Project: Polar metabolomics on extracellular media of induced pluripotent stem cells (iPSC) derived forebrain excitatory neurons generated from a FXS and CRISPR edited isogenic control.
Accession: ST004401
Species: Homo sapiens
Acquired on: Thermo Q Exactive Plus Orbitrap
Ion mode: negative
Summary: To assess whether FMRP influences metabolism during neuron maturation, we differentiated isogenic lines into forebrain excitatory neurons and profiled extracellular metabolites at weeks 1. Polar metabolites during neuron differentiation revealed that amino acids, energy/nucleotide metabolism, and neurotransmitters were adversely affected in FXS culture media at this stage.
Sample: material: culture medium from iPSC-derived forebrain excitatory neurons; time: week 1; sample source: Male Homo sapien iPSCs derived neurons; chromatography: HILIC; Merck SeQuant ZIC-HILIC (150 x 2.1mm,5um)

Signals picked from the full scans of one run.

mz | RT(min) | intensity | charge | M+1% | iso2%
162.041 | 0.11 | 4.6e4 | - | - | -
94.037 | 0.13 | 4.8e4 | - | - | -
139.006 | 0.18 | 6.0e4 | - | - | -
165.018 | 0.18 | 4.5e4 | - | - | -
119.975 | 0.18 | 4.1e4 | - | - | -
143.070 | 0.18 | 4.0e4 | - | - | -
201.041 | 0.21 | 5.5e4 | - | - | -
192.066 | 0.21 | 3.7e4 | - | - | -
113.023 | 0.21 | 3.5e4 | - | - | -
157.086 | 0.21 | 3.4e4 | - | - | -
176.065 | 0.23 | 5.4e4 | - | - | -
85.039 | 0.23 | 4.9e4 | - | - | -
185.070 | 0.25 | 4.1e4 | - | - | -
106.075 | 0.25 | 3.6e4 | - | - | -
82.048 | 0.25 | 3.5e4 | - | - | -
107.038 | 0.28 | 1.2e5 | - | - | -
199.098 | 0.30 | 6.1e4 | - | - | -
129.045 | 0.30 | 5.2e4 | - | - | -
192.041 | 0.30 | 4.6e4 | - | - | -
211.081 | 0.30 | 4.2e4 | - | - | -
92.974 | 0.30 | 3.8e4 | - | - | -
122.966 | 0.30 | 3.5e4 | - | - | -
207.052 | 0.30 | 3.4e4 | - | - | -
217.084 | 0.33 | 6.9e4 | - | - | -
120.032 | 0.33 | 5.9e4 | - | - | -
188.082 | 0.33 | 5.2e4 | - | - | -
175.025 | 0.33 | 5.0e4 | - | - | -
128.071 | 0.33 | 4.0e4 | - | - | -
90.970 | 0.33 | 3.7e4 | - | - | -
136.039 | 0.33 | 3.1e4 | - | - | -
121.029 | 0.35 | 2.4e5 | - | - | -
153.066 | 0.35 | 5.9e4 | - | - | -
137.939 | 0.35 | 4.5e4 | - | - | -
112.984 | 0.35 | 4.3e4 | - | - | -
163.050 | 0.35 | 4.2e4 | - | - | -
163.025 | 0.35 | 3.6e4 | - | - | -
85.003 | 0.37 | 4.6e4 | - | - | -
188.046 | 0.37 | 3.7e4 | - | - | -
95.979 | 0.40 | 5.0e4 | - | - | -
164.057 | 0.42 | 4.6e4 | - | - | -
126.055 | 0.42 | 4.6e4 | - | - | -
115.039 | 0.45 | 5.2e4 | - | - | -
136.998 | 0.45 | 4.7e4 | - | - | -
147.075 | 0.45 | 4.0e4 | - | - | -
175.098 | 0.45 | 3.7e4 | - | - | -
171.030 | 0.45 | 3.5e4 | - | - | -
248.115 | 0.45 | 2.9e4 | - | - | -
117.020 | 0.47 | 2.2e5 | - | - | -
106.044 | 0.47 | 9.7e4 | - | - | -
167.045 | 0.47 | 4.2e4 | - | - | -
143.070 | 0.47 | 3.9e4 | - | - | -
80.010 | 0.50 | 4.3e4 | - | - | -
181.072 | 0.50 | 4.2e4 | - | - | -
229.121 | 0.50 | 3.0e4 | - | - | -
130.929 | 0.57 | 5.1e4 | - | - | -
144.044 | 0.57 | 4.6e4 | - | - | -
79.956 | 0.59 | 1.0e5 | - | - | -
185.070 | 0.59 | 3.6e4 | - | - | -
135.050 | 0.59 | 3.5e4 | - | - | -
85.039 | 0.59 | 3.5e4 | - | - | -
182.056 | 0.59 | 3.4e4 | - | - | -
107.037 | 0.62 | 2.0e5 | - | - | -
106.036 | 0.62 | 9.1e4 | - | - | -
90.970 | 0.62 | 3.6e4 | - | - | -
160.070 | 0.67 | 8.9e4 | - | - | -
134.059 | 0.67 | 7.8e4 | - | - | -
175.025 | 0.67 | 6.8e4 | - | - | -
215.105 | 0.67 | 6.7e4 | - | - | -
109.051 | 0.67 | 6.3e4 | - | - | -
141.020 | 0.67 | 6.1e4 | - | - | -
208.062 | 0.67 | 5.9e4 | - | - | -
145.059 | 0.67 | 5.5e4 | - | - | -
125.054 | 0.67 | 4.1e4 | - | - | -
167.045 | 0.67 | 4.1e4 | - | - | -
165.030 | 0.67 | 3.9e4 | - | - | -
106.045 | 0.67 | 3.8e4 | - | - | -
236.078 | 0.67 | 3.6e4 | - | - | -
202.109 | 0.67 | 3.4e4 | - | - | -
71.012 | 0.69 | 4.0e4 | - | - | -
242.116 | 0.69 | 3.2e4 | - | - | -
192.041 | 0.71 | 5.0e4 | - | - | -
119.975 | 0.71 | 4.4e4 | - | - | -
163.025 | 0.71 | 3.8e4 | - | - | -
214.092 | 0.74 | 7.3e4 | - | - | -
123.038 | 0.74 | 7.0e4 | - | - | -
220.084 | 0.74 | 6.6e4 | - | - | -
192.077 | 0.74 | 6.6e4 | - | - | -
107.031 | 0.74 | 6.3e4 | - | - | -
162.041 | 0.74 | 6.1e4 | - | - | -
153.066 | 0.74 | 6.1e4 | - | - | -
160.087 | 0.74 | 6.0e4 | - | - | -
204.052 | 0.74 | 5.5e4 | - | - | -
139.006 | 0.74 | 4.9e4 | - | - | -
220.101 | 0.74 | 4.5e4 | - | - | -
181.072 | 0.74 | 4.3e4 | - | - | -
135.044 | 0.74 | 4.2e4 | - | - | -
165.018 | 0.74 | 4.0e4 | - | - | -
228.100 | 0.74 | 3.6e4 | - | - | -
247.095 | 0.74 | 3.5e4 | - | - | -
272.116 | 0.74 | 3.1e4 | - | - | -
